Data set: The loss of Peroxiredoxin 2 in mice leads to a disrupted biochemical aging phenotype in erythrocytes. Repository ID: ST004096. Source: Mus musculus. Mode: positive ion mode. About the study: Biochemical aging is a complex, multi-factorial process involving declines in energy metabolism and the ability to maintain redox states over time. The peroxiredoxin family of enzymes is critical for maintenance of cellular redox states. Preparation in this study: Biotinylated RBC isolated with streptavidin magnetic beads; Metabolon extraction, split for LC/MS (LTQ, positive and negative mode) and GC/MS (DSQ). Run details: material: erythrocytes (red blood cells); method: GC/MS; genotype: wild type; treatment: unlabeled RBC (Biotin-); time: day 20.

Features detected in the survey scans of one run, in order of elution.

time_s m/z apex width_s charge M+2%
583 109.2 9.0e4 1 - -
583 157.3 7.3e4 1 - -
583 155.2 6.8e4 1 - -
583 173.1 6.6e4 2 - -
583 135.1 6.3e4 1 - -
583 87.1 6.2e4 1 - -
583 153.3 6.2e4 1 - -
583 187.3 2.0e5 1 - -
583 200.7 1.1e5 2 - -
583 149.2 9.2e4 2 - -
583 100.2 6.8e4 1 - -
583 91.2 6.6e4 2 - -
584 217.2 6.4e4 2 - -
584 341.2 9.7e4 2 - -
584 358.2 2.5e5 1 1 -
584 211.1 1.9e5 1 - -
584 315.2 1.7e5 2 1 -
584 103.1 1.7e5 1 - -
584 148.2 1.1e5 3 - -
584 356.3 8.9e4 1 - -
584 387.3 8.8e4 2 - -
584 370.2 7.8e4 1 1 -
584 218.3 7.7e4 2 - -
584 314.2 7.1e4 1 - -
584 389.2 6.5e4 2 - -
584 285.1 6.5e4 3 - -
584 193.2 6.3e4 2 - -
584 313.2 6.2e4 2 - -
584 219.2 6.1e4 1 - -
584 355.2 6.1e4 1 - -
585 101.1 1.8e5 1 - -
585 297.9 1.1e5 1 - -
585 445.2 6.3e4 1 - -
585 221.1 6.0e4 2 - -
587 74.4 8.5e4 2 - -
587 217.2 1.0e5 1 - -
588 146.6 1.2e5 2 - -
588 282.1 6.3e4 2 - -
588 267.1 6.0e4 1 - -
589 96.1 7.9e4 2 - -
